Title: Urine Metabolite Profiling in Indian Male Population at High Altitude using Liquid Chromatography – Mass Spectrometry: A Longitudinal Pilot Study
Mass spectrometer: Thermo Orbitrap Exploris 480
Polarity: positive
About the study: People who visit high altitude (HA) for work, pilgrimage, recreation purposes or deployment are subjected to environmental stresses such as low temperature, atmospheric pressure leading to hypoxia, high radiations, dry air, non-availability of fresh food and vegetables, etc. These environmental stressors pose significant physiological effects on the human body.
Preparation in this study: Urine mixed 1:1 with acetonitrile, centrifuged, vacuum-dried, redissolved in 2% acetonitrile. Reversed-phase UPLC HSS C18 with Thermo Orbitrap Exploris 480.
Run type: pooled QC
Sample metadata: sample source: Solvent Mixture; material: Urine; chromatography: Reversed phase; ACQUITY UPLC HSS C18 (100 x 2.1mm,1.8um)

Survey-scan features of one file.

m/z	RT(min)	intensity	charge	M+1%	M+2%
297.058	1.59	4.1e6	1	11	-
267.134	1.59	3.7e6	1	13	-
245.114	1.59	2.8e6	1	11	-
235.075	1.59	2.7e6	-	-	-
261.054	1.59	2.1e6	-	-	-
212.103	1.60	6.3e6	1	8	-
393.133	1.60	5.5e6	1	16	-
262.092	1.60	3.3e6	-	-	-
365.138	1.60	3.1e6	1	19	-
452.177	1.60	2.7e6	1	25	-
149.024	1.60	2.0e6	-	-	-
415.118	1.62	9.8e6	1	17	4
154.087	1.62	8.0e6	1	10	-
216.033	1.62	6.3e6	1	9	-
137.060	1.62	6.2e6	1	11	-
217.017	1.62	5.9e6	1	9	-
226.155	1.62	5.7e6	1	12	-
495.075	1.62	4.5e6	1	24	-
756.105	1.62	2.6e6	1	30	-
654.164	1.62	2.5e6	1	28	-
387.124	1.62	2.2e6	1	19	-
148.040	1.62	1.9e6	-	-	-
151.062	1.64	1.9e7	1	7	-
386.114	1.64	9.0e6	1	15	5
218.048	1.64	7.8e6	1	11	-
479.080	1.64	4.1e6	-	-	-
676.148	1.64	3.5e6	-	-	-
647.144	1.64	3.1e6	1	46	-
294.155	1.64	2.9e6	1	19	-
203.103	1.64	2.7e6	-	-	-
121.065	1.64	2.5e6	-	-	-
1034.163	1.64	2.3e6	1	51	17
270.098	1.64	2.2e6	-	-	-
1062.158	1.64	2.2e6	1	57	31
179.038	1.65	5.5e6	-	-	-
784.100	1.65	4.7e6	1	31	16
250.075	1.65	4.4e6	1	11	27
242.114	1.65	3.4e6	-	-	-
704.143	1.65	2.5e6	-	-	-
160.097	1.67	1.1e7	1	8	-
156.113	1.67	8.3e6	-	-	-
284.020	1.67	4.8e6	1	10	-
332.092	1.67	3.9e6	-	-	-
230.114	1.67	3.9e6	1	14	-
322.071	1.67	2.4e6	-	-	-
283.140	1.68	5.3e6	1	11	-
327.156	1.68	1.9e6	-	-	-
128.071	1.70	1.7e7	1	8	-
233.114	1.70	1.1e7	1	11	-
168.063	1.70	8.4e6	1	8	-
104.071	1.70	6.0e6	-	-	-
582.113	1.70	5.3e6	1	22	-
502.156	1.70	5.2e6	1	19	-
137.046	1.70	4.2e6	-	-	-
166.098	1.70	3.6e6	-	-	-
168.088	1.70	3.3e6	-	-	-
170.081	1.70	3.1e6	-	-	-
347.157	1.72	1.8e7	1	14	2
321.082	1.72	1.7e7	-	-	-
145.050	1.72	1.6e7	1	6	-
210.076	1.72	6.1e6	1	9	-
112.076	1.72	5.5e6	-	-	-
343.064	1.72	5.3e6	1	14	-
316.114	1.72	2.2e6	-	-	-
375.224	1.73	2.9e6	-	-	-
152.057	1.73	2.8e6	-	-	-
188.092	1.73	2.5e6	-	-	-
284.099	1.73	2.3e6	-	-	-
398.193	1.75	2.9e6	-	-	-
591.091	1.75	2.1e6	1	30	-
148.051	1.77	1.3e7	1	7	5
119.016	1.77	1.3e7	1	5	6
149.027	1.77	3.0e6	-	-	-
484.149	1.77	2.9e6	1	31	-
101.006	1.77	2.0e6	-	-	-
145.050	1.78	1.3e7	1	8	15
330.178	1.78	5.5e6	1	16	-
136.039	1.78	5.3e6	-	-	-
270.156	1.78	4.9e6	1	11	-
546.172	1.78	4.7e6	1	23	-
129.102	1.78	4.2e6	-	-	-
455.212	1.78	4.2e6	1	20	-
171.113	1.78	4.0e6	-	-	-
115.087	1.78	3.0e6	-	-	-
175.108	1.80	1.9e7	1	6	-
112.076	1.80	1.9e7	1	7	-
157.097	1.80	1.4e7	1	7	-
433.230	1.80	1.1e7	1	20	-
255.075	1.80	6.3e6	1	11	-
254.089	1.80	5.9e6	-	-	-
157.061	1.80	4.4e6	-	-	-
184.097	1.80	4.2e6	-	-	-
269.089	1.80	1.9e6	-	-	-
221.092	1.81	1.6e7	-	-	-
127.039	1.81	1.2e7	1	7	-
121.072	1.81	9.7e6	-	-	-
463.125	1.81	3.2e6	-	-	-
383.131	1.81	2.2e6	-	-	-
237.087	1.83	6.4e6	1	9	-
211.108	1.83	4.8e6	-	-	-
153.070	1.83	4.2e6	-	-	-
154.063	1.83	2.6e6	-	-	-
153.062	1.83	2.3e6	-	-	-
212.103	1.85	1.3e7	1	7	-
437.204	1.85	1.0e7	1	23	-
171.088	1.85	5.0e6	-	-	-
264.090	1.85	5.0e6	1	12	-
265.086	1.85	4.4e6	-	-	-
159.092	1.85	3.8e6	-	-	-
199.083	1.85	3.6e6	-	-	-
326.088	1.85	2.3e6	-	-	-
273.109	1.86	9.6e6	1	16	-
255.098	1.86	6.1e6	1	14	-
242.046	1.86	5.9e6	1	9	-
493.194	1.86	4.9e6	1	27	-
301.140	1.86	4.5e6	-	-	-
178.053	1.86	2.7e6	-	-	-
473.225	1.86	2.5e6	-	-	-
306.109	1.86	2.4e6	-	-	-
258.020	1.86	2.2e6	-	-	-
152.032	1.86	2.0e6	-	-	-
175.087	1.88	1.7e7	1	10	-
520.143	1.88	1.4e7	1	20	8
440.149	1.88	1.0e7	1	21	-
158.060	1.88	5.7e6	-	-	-
295.123	1.88	4.3e6	1	14	10
230.114	1.88	4.2e6	-	-	-
138.092	1.88	4.1e6	-	-	-
224.128	1.88	3.9e6	-	-	-
157.076	1.88	3.8e6	-	-	-
155.082	1.88	3.4e6	-	-	-
148.040	1.88	3.0e6	-	-	-
112.039	1.88	2.8e6	-	-	-
121.065	1.88	2.8e6	-	-	-
162.022	1.89	1.7e7	1	7	5
259.075	1.89	4.1e6	-	-	-
160.133	1.89	3.5e6	1	13	-
348.129	1.89	2.4e6	-	-	-
338.013	1.89	2.2e6	-	-	-
149.023	1.89	1.9e6	-	-	-
375.115	1.91	1.4e7	1	13	-
322.039	1.91	3.7e6	-	-	-
182.081	1.91	2.0e6	-	-	-
180.088	1.93	1.1e7	1	9	-
189.124	1.93	8.7e6	-	-	-
169.061	1.93	2.4e6	-	-	-
111.092	1.93	1.9e6	-	-	-
205.053	1.94	9.4e6	1	8	5
144.066	1.94	6.1e6	-	-	-
521.130	1.94	3.4e6	-	-	-
162.059	1.94	2.9e6	-	-	-
145.032	1.94	2.5e6	-	-	-
140.071	1.94	2.3e6	-	-	-
230.152	1.96	7.2e6	-	-	-
146.081	1.96	5.0e6	-	-	-
229.161	1.99	7.3e6	-	-	-
229.162	1.99	6.8e6	-	-	-
173.092	1.99	4.7e6	-	-	-
176.092	1.99	3.8e6	-	-	-
166.072	1.99	2.9e6	-	-	-
114.055	1.99	2.6e6	-	-	-
215.103	2.01	1.5e7	1	10	-
229.149	2.01	8.7e6	-	-	-
315.178	2.01	5.8e6	1	21	-
218.103	2.01	4.4e6	-	-	-
254.111	2.01	4.2e6	-	-	-
453.202	2.01	4.1e6	1	20	-
229.146	2.01	3.6e6	-	-	-
183.113	2.01	2.7e6	-	-	-
227.139	2.01	2.5e6	-	-	-
285.181	2.01	2.4e6	-	-	-
420.246	2.01	2.4e6	-	-	-
240.085	2.01	2.2e6	-	-	-
187.108	2.02	8.3e6	1	11	-
346.055	2.02	3.8e6	-	-	-
271.202	2.02	3.5e6	-	-	-
100.076	2.02	3.4e6	1	10	-
183.071	2.02	2.8e6	-	-	-
269.150	2.04	9.5e6	1	15	-
166.073	2.04	8.3e6	1	6	-
170.081	2.04	4.7e6	1	11	-
298.115	2.04	2.6e6	-	-	-
142.086	2.04	2.4e6	-	-	-
161.092	2.04	2.2e6	-	-	-
290.135	2.06	1.9e7	1	13	-
165.066	2.06	1.4e7	1	6	4
233.114	2.06	7.3e6	1	10	-
322.107	2.07	3.4e6	1	19	-
168.066	2.07	2.0e6	-	-	-
139.050	2.09	1.3e7	1	7	-
160.076	2.09	3.7e6	-	-	-
575.195	2.09	3.5e6	1	26	-
181.050	2.09	2.2e6	-	-	-
316.097	2.10	9.0e6	1	16	-
293.075	2.10	4.0e6	-	-	-
206.103	2.10	3.0e6	-	-	-
218.048	2.10	2.9e6	-	-	-
180.069	2.10	2.7e6	-	-	-
149.024	2.10	2.4e6	-	-	-
139.050	2.12	1.3e7	1	7	-
